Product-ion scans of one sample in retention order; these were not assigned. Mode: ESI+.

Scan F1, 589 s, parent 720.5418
m/z	I(rel) [%]
234.142	13
325.145	13
384.164	17
436.267	24
496.289	42
511.278	13
567.319	17
608.417	53
609.418	18
720.539	100

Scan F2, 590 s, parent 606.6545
m/z	I(rel) [%]
209.123	2
284.332	3
296.326	5
352.394	4
590.621	4
590.657	5
603.512	3
604.645	6
604.684	3
606.656	100

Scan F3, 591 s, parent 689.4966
m/z	I(rel) [%]
353.118	4
465.245	17
466.241	5
577.371	47
578.373	10
579.387	4
685.431	5
686.439	15
687.447	10
689.495	100

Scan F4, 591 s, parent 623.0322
m/z	I(rel) [%]
300.324	25
393.970	28
413.978	24
455.989	21
475.994	27
477.988	49
540.004	90
558.018	39
620.705	36
623.032	100

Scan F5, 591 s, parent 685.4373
m/z	I(rel) [%]
149.062	9
221.050	9
239.055	27
241.072	8
465.245	4
497.281	7
573.321	7
577.366	25
629.375	12
685.434	100

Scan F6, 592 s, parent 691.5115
m/z	I(rel) [%]
421.253	2
465.242	2
467.257	5
577.371	10
578.373	4
579.384	22
580.391	9
581.399	2
689.495	41
691.512	100

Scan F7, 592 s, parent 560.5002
m/z	I(rel) [%]
173.118	3
178.169	3
206.192	8
219.175	5
234.225	6
235.226	3
279.203	3
378.415	2
513.421	3
560.503	100

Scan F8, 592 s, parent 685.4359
m/z	I(rel) [%]
195.071	5
221.049	14
223.061	8
239.054	9
241.071	22
297.129	5
577.372	12
629.372	15
630.368	6
685.435	100

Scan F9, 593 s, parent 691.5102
m/z	I(rel) [%]
353.119	1
465.237	2
467.260	5
577.370	11
578.380	3
579.386	26
580.390	6
581.382	2
689.495	34
691.512	100

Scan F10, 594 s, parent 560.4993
m/z	I(rel) [%]
137.069	9
139.113	8
206.189	11
298.351	9
312.365	12
321.187	8
332.164	8
340.390	7
399.396	7
560.503	100

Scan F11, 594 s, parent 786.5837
m/z	I(rel) [%]
124.092	8
184.075	13
511.349	13
568.426	10
674.460	14
675.463	6
675.492	7
784.483	9
784.569	21
786.585	100

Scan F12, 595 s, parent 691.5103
m/z	I(rel) [%]
465.247	8
466.253	3
467.260	4
577.373	22
578.372	12
579.383	22
580.390	5
591.332	2
689.498	49
691.513	100

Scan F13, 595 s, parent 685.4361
m/z	I(rel) [%]
169.050	8
195.070	6
221.048	10
223.058	8
241.067	9
573.301	6
577.373	11
629.370	20
630.374	7
685.437	100

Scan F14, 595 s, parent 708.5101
m/z	I(rel) [%]
184.076	11
439.205	39
495.262	79
496.276	35
497.276	11
551.328	100
552.332	24
607.391	51
608.394	27
663.458	14

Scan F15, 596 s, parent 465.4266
m/z	I(rel) [%]
124.120	1
153.130	1
158.198	2
212.238	2
256.297	2
300.324	4
338.375	6
406.412	1
438.148	1
465.423	100

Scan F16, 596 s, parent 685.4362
m/z	I(rel) [%]
149.106	5
221.048	13
223.056	7
239.054	13
241.071	25
465.247	10
573.304	8
577.366	17
629.372	15
685.435	100

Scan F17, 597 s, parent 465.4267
m/z	I(rel) [%]
183.186	1
196.173	1
221.114	1
270.306	1
282.317	2
297.245	1
300.325	2
338.386	2
421.417	1
465.427	100

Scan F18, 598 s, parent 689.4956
m/z	I(rel) [%]
465.244	14
466.252	5
535.292	6
577.371	39
578.379	8
579.383	5
591.350	5
686.436	15
687.448	6
689.492	100

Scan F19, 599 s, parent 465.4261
m/z	I(rel) [%]
111.117	1
155.144	1
251.093	1
278.229	1
310.342	1
338.382	3
356.389	2
380.433	2
463.301	2
465.427	100

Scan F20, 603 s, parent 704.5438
m/z	I(rel) [%]
190.124	46
245.117	30
286.143	89
304.153	87
322.164	100
350.159	69
434.288	67
435.289	20
462.281	43
704.540	39

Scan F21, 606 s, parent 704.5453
m/z	I(rel) [%]
190.123	37
245.118	24
286.144	74
304.154	69
322.164	100
323.168	19
350.158	70
434.290	43
462.282	36
704.535	20

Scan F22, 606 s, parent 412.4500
m/z	I(rel) [%]
282.314	75
283.322	15
284.331	44
300.325	93
301.328	26
328.358	14
394.438	100
395.441	27
410.468	24
412.448	53

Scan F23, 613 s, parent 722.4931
m/z	I(rel) [%]
439.204	10
495.265	54
496.269	18
551.328	62
552.331	23
607.392	47
608.395	18
663.453	22
664.459	10
685.437	100

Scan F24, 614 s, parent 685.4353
m/z	I(rel) [%]
685.435	100

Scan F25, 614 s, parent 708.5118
m/z	I(rel) [%]
439.203	18
495.264	99
496.267	31
551.327	100
552.333	36
553.338	8
607.392	81
608.394	34
663.453	43
664.460	20

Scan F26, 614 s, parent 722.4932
m/z	I(rel) [%]
439.202	13
495.264	67
496.268	24
551.328	73
552.333	23
607.391	49
608.394	22
663.455	25
664.458	13
685.435	100

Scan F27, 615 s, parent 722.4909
m/z	I(rel) [%]
439.202	12
495.264	68
496.267	21
551.326	60
552.330	24
607.391	40
608.394	18
663.452	19
664.456	11
685.435	100

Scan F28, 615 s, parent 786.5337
m/z	I(rel) [%]
123.095	10
124.091	100
125.088	14
495.265	22
496.268	7
551.327	23
552.330	10
607.388	18
608.393	9
663.450	11

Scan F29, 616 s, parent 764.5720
m/z	I(rel) [%]
98.078	8
100.117	5
101.076	84
102.080	10
102.133	100
103.137	11
164.010	5

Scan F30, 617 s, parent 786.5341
m/z	I(rel) [%]
123.095	9
124.091	100
125.089	14
495.267	12
496.269	5
551.325	16
552.331	5
607.390	14
608.389	6
663.452	9

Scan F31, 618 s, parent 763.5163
m/z	I(rel) [%]
98.079	6
100.119	5
101.076	100
102.079	12
102.133	57
164.012	10
551.331	5
599.511	8
621.491	9
719.464	8

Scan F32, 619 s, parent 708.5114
m/z	I(rel) [%]
439.202	19
495.265	100
496.269	31
551.328	97
552.332	35
607.391	77
608.395	30
609.394	7
663.454	44
664.458	19

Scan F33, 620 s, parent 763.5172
m/z	I(rel) [%]
98.077	12
100.119	16
101.077	100
102.134	47
120.970	15
164.010	26
184.076	7
599.501	8
621.488	6
622.493	8

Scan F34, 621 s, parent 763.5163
m/z	I(rel) [%]
100.117	11
101.076	100
102.133	57
120.970	16
146.004	10
164.010	61
184.073	17
599.502	11
621.484	24
622.477	11

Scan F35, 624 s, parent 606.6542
m/z	I(rel) [%]
267.271	5
284.296	4
296.327	6
298.301	3
323.336	3
352.395	3
353.401	3
590.657	4
604.673	3
606.655	100

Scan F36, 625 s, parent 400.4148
m/z	I(rel) [%]
282.315	100
283.321	24
284.330	16
285.321	13
300.325	26
310.348	10
340.397	10
344.350	35
345.358	12
398.463	14

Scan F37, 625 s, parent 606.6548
m/z	I(rel) [%]
267.270	2
284.295	7
296.328	5
323.329	2
328.359	3
352.393	7
353.401	2
590.650	2
604.643	3
606.656	100

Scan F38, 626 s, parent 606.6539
m/z	I(rel) [%]
267.265	4
284.289	5
296.324	5
323.330	4
328.358	6
340.392	4
352.392	6
590.650	4
604.647	6
606.655	100

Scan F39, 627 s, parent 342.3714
m/z	I(rel) [%]
212.237	3
254.286	28
255.284	5
272.292	14
282.315	4
283.322	5
340.393	100
342.369	8

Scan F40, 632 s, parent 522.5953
m/z	I(rel) [%]
239.236	4
267.265	7
268.306	9
269.303	5
270.317	8
272.299	4
296.333	6
352.357	7
520.572	11
522.594	100

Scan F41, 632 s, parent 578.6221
m/z	I(rel) [%]
239.236	7
282.277	9
282.310	4
300.324	12
324.357	7
352.398	4
562.625	4
576.592	4
576.647	11
578.623	100

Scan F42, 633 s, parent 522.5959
m/z	I(rel) [%]
267.272	5
268.300	11
269.301	4
270.311	12
296.333	10
328.362	5
352.357	14
370.363	4
520.580	12
522.592	100

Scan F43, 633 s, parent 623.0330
m/z	I(rel) [%]
300.290	18
300.324	66
393.972	29
413.979	19
455.987	24
477.989	34
540.005	90
558.023	27
620.704	61
623.030	100

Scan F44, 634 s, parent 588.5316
m/z	I(rel) [%]
135.120	5
200.131	6
284.331	10
297.336	5
338.377	8
340.405	6
550.414	7
585.625	5
586.601	5
588.531	100

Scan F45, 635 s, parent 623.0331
m/z	I(rel) [%]
300.323	40
331.954	24
393.970	51
455.986	34
475.997	30
477.980	44
540.006	100
558.018	29
620.704	86
623.029	97

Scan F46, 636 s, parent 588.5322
m/z	I(rel) [%]
165.927	4
191.168	6
249.111	5
261.049	5
285.320	5
296.343	4
322.355	5
326.368	6
340.358	5
588.536	100

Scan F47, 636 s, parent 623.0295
m/z	I(rel) [%]
300.290	32
300.328	34
331.954	25
393.973	15
415.968	17
477.988	24
540.006	100
558.016	29
620.703	75
623.032	68

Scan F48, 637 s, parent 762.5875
m/z	I(rel) [%]
164.011	59
184.066	12
306.133	16
362.192	12
538.337	15
599.503	12
621.481	24
650.458	45
719.454	10
762.587	100

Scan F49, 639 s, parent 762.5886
m/z	I(rel) [%]
164.013	44
352.140	13
494.351	14
538.335	19
599.510	11
606.470	11
621.482	16
650.463	31
651.458	17
762.593	100

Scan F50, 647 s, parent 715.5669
m/z	I(rel) [%]
182.162	5
219.118	6
427.155	6
433.308	100
434.310	41
435.314	10
474.362	6
575.422	5
697.556	13
715.570	47

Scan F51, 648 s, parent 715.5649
m/z	I(rel) [%]
184.068	5
214.141	5
219.177	6
293.116	5
319.229	8
433.309	100
434.307	42
502.465	6
698.550	7
715.567	46

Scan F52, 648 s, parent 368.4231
m/z	I(rel) [%]
97.110	8
143.090	8
224.074	7
281.310	6
322.250	5
366.406	11
368.422	100

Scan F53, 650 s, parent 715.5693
m/z	I(rel) [%]
107.981	7
237.221	7
239.238	8
291.209	7
305.240	7
433.305	100
434.310	33
573.471	10
578.514	8
715.567	47

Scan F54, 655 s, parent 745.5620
m/z	I(rel) [%]
149.059	5
155.144	5
184.074	5
195.103	5
221.094	5
409.178	5
603.533	33
604.529	7
633.441	20
745.557	100

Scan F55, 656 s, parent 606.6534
m/z	I(rel) [%]
267.267	4
296.328	5
298.348	2
338.375	2
340.391	2
352.404	2
590.633	2
604.629	4
604.668	2
606.657	100

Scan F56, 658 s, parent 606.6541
m/z	I(rel) [%]
284.330	3
296.327	4
298.345	2
300.325	2
323.336	4
340.355	3
352.396	5
590.651	3
604.631	4
606.653	100

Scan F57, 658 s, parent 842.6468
m/z	I(rel) [%]
135.116	4
190.974	4
277.221	4
618.397	4
689.483	4
729.508	6
730.521	13
734.021	4
840.618	9
842.647	100

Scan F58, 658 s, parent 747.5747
m/z	I(rel) [%]
120.971	4
521.307	4
523.323	6
603.533	5
633.433	9
634.432	5
635.448	19
636.443	5
745.559	27
747.576	100

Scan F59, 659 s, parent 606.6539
m/z	I(rel) [%]
267.271	3
296.333	6
297.333	2
323.305	3
323.329	4
328.364	3
352.394	2
352.415	2
604.632	5
606.654	100

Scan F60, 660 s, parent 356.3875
m/z	I(rel) [%]
282.317	9
300.325	83
301.330	14
354.409	100

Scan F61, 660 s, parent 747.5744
m/z	I(rel) [%]
184.072	6
521.315	6
523.329	10
603.539	14
604.531	9
633.441	11
635.451	12
636.453	6
745.562	24
747.575	100

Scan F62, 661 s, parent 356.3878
m/z	I(rel) [%]
282.316	7
300.325	88
301.329	18
354.408	100

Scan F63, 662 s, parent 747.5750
m/z	I(rel) [%]
164.009	13
521.297	12
603.493	7
603.535	16
604.535	18
633.430	32
634.434	11
635.444	15
745.562	100
747.572	83

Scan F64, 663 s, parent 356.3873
m/z	I(rel) [%]
282.313	7
300.325	69
301.328	16
354.408	100

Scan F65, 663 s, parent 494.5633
m/z	I(rel) [%]
240.266	3
242.289	4
268.295	4
282.305	4
285.326	2
300.325	12
338.373	3
341.396	2
492.555	4
494.563	100

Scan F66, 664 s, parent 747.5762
m/z	I(rel) [%]
265.252	4
523.322	7
603.535	7
604.531	10
633.427	6
635.455	13
636.450	8
637.439	3
745.558	36
747.571	100

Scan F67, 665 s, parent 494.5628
m/z	I(rel) [%]
125.134	3
242.283	6
269.294	3
270.318	4
282.314	6
296.333	2
300.326	16
318.817	3
492.552	9
494.564	100

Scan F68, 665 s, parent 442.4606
m/z	I(rel) [%]
282.320	22
300.325	42
338.374	62
339.381	25
340.391	100
341.396	24
356.385	74
357.391	26
424.435	15
425.454	18

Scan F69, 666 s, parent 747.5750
m/z	I(rel) [%]
120.974	6
521.304	18
524.317	7
603.530	16
604.529	9
633.424	10
634.438	13
635.459	10
745.560	100
747.575	85

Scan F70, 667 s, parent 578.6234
m/z	I(rel) [%]
268.298	5
282.317	5
284.294	13
296.328	6
300.328	16
324.361	9
352.399	5
562.623	8
576.638	10
578.624	100

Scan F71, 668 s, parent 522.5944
m/z	I(rel) [%]
254.282	5
267.266	3
268.297	16
270.318	7
284.324	4
296.333	8
328.368	3
506.551	3
520.578	10
522.595	100

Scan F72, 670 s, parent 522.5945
m/z	I(rel) [%]
183.172	4
239.233	4
268.297	10
270.318	6
271.320	4
272.297	5
284.330	6
296.331	4
520.574	8
522.594	100

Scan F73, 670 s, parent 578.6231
m/z	I(rel) [%]
267.264	7
268.298	6
270.317	5
284.297	8
296.331	8
300.324	19
352.396	6
356.383	5
576.631	8
578.622	100

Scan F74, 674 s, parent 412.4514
m/z	I(rel) [%]
100.085	10
254.289	10
282.314	12
284.337	13
300.327	100
301.331	14
311.357	13
356.382	36
394.437	23
410.471	76

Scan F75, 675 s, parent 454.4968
m/z	I(rel) [%]
200.243	6
282.317	12
283.316	8
284.329	17
285.337	4
298.312	4
300.327	32
301.329	10
338.372	6
452.517	100

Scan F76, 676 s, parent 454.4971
m/z	I(rel) [%]
200.242	5
282.316	22
283.319	9
284.329	21
298.305	7
300.325	39
301.329	8
338.382	5
340.391	5
452.516	100

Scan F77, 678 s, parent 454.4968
m/z	I(rel) [%]
200.238	8
216.236	3
282.316	28
283.319	6
284.333	25
298.313	3
300.326	29
301.333	6
452.430	3
452.518	100

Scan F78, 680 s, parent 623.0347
m/z	I(rel) [%]
282.280	32
300.292	45
300.324	100
393.968	26
475.991	24
477.986	51
540.004	89
558.013	34
620.700	77
623.028	72

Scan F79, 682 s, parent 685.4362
m/z	I(rel) [%]
123.045	7
283.325	7
354.258	5
358.284	6
465.421	6
608.384	5
609.395	5
685.434	100

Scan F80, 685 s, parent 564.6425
m/z	I(rel) [%]
281.296	7
282.279	37
283.282	6
299.305	7
309.326	4
310.309	32
311.315	8
327.336	7
328.343	2
564.642	100

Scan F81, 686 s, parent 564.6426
m/z	I(rel) [%]
281.294	7
282.278	39
283.280	7
299.305	5
309.326	6
310.309	43
311.312	9
327.336	6
562.632	2
564.642	100

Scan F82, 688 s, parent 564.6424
m/z	I(rel) [%]
281.296	6
282.278	35
283.282	7
299.302	6
309.324	5
310.309	29
311.313	7
312.362	2
327.335	5
564.642	100

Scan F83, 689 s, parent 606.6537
m/z	I(rel) [%]
267.272	5
284.291	5
284.331	6
296.336	7
310.303	3
328.360	2
352.392	6
590.659	4
604.637	3
606.653	100

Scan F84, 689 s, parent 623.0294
m/z	I(rel) [%]
282.276	17
300.323	85
351.962	17
475.987	32
477.987	54
540.011	100
558.009	36
604.635	26
620.708	99
623.029	59

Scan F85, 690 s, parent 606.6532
m/z	I(rel) [%]
267.266	6
284.292	8
284.332	2
296.328	6
323.333	3
352.392	7
356.393	3
590.617	2
604.637	5
606.654	100

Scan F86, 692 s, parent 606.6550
m/z	I(rel) [%]
267.268	6
282.310	3
284.295	6
296.329	8
323.326	8
328.361	4
352.388	6
356.390	3
604.636	2
606.655	100

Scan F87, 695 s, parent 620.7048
m/z	I(rel) [%]
300.327	53
340.392	10
393.975	17
413.976	10
415.969	15
455.991	11
477.985	14
540.005	66
558.013	15
620.702	100

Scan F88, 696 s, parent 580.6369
m/z	I(rel) [%]
268.298	10
282.307	9
296.335	14
300.322	29
324.364	11
325.371	6
352.391	5
562.614	8
578.619	100
580.632	62

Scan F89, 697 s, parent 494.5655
m/z	I(rel) [%]
240.272	5
242.290	5
268.296	3
282.312	3
296.329	5
298.306	4
300.326	37
301.328	6
492.546	5
494.562	100

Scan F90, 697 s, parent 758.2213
m/z	I(rel) [%]
149.048	24
167.058	79
184.074	24
225.041	66
239.095	100
299.061	95
355.068	39
359.027	49
360.029	36
415.031	32

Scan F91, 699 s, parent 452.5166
m/z	I(rel) [%]
101.062	2
111.087	2
280.296	2
282.311	2
284.336	9
300.324	11
301.322	2
338.373	5
366.398	3
452.516	100

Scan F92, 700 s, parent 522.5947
m/z	I(rel) [%]
183.113	3
255.285	3
268.299	13
269.300	3
270.316	10
282.311	3
284.329	5
296.336	5
520.590	8
522.594	100

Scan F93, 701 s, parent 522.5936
m/z	I(rel) [%]
239.238	5
267.260	5
268.296	7
269.307	5
270.324	7
284.325	5
296.332	8
328.350	6
520.584	16
522.595	100

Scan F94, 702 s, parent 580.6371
m/z	I(rel) [%]
267.263	15
282.277	9
282.315	9
284.332	9
296.330	12
300.324	34
301.321	10
324.331	10
578.626	96
580.635	100

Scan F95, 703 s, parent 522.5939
m/z	I(rel) [%]
124.094	2
267.272	2
268.300	11
270.322	5
284.332	4
296.336	6
404.286	2
506.557	2
520.584	9
522.595	100

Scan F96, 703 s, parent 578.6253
m/z	I(rel) [%]
268.299	4
295.303	6
296.332	7
300.326	16
324.336	4
324.368	6
352.392	6
562.620	7
576.626	9
578.622	100

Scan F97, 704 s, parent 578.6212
m/z	I(rel) [%]
239.243	12
267.261	7
296.326	14
300.326	49
323.334	8
324.353	9
326.375	10
562.634	7
576.634	17
578.621	100

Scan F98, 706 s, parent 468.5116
m/z	I(rel) [%]
272.293	52
300.322	100
301.327	17
310.343	29
338.375	29
340.398	26
341.394	12
356.384	36
357.392	17
466.531	50

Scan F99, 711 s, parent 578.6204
m/z	I(rel) [%]
267.266	6
270.310	6
282.317	6
300.327	18
301.328	7
323.320	5
324.361	11
352.393	5
576.629	8
578.626	100

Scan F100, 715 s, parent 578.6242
m/z	I(rel) [%]
267.270	6
268.304	7
284.331	4
295.299	6
296.330	16
300.326	27
324.362	18
562.624	6
576.645	9
578.625	100

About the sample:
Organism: Trachymyrmex septentrionalis
Instrument: impact
Preparation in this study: DCM:MeOH 2:1 extraction; UltiMate 3000 UPLC, Kinetex 1.7 um C18 column (50x2.1 mm), Maxis Q-TOF (Bruker) ESI positive MS/MS.
Study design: Extracts of Trachymyrmex septentrionalis fungus garden and ants (adults, and treated groups) colonized or treated with three Trichoderma strains, compared with PBS control. The design aims to profile metabolites produced by Trichoderma in fungus gardens.
Sample: material: ant; extract: dichloromethane-methanol 2:1; treatment: Trichoderma sp. JKS1884
Title: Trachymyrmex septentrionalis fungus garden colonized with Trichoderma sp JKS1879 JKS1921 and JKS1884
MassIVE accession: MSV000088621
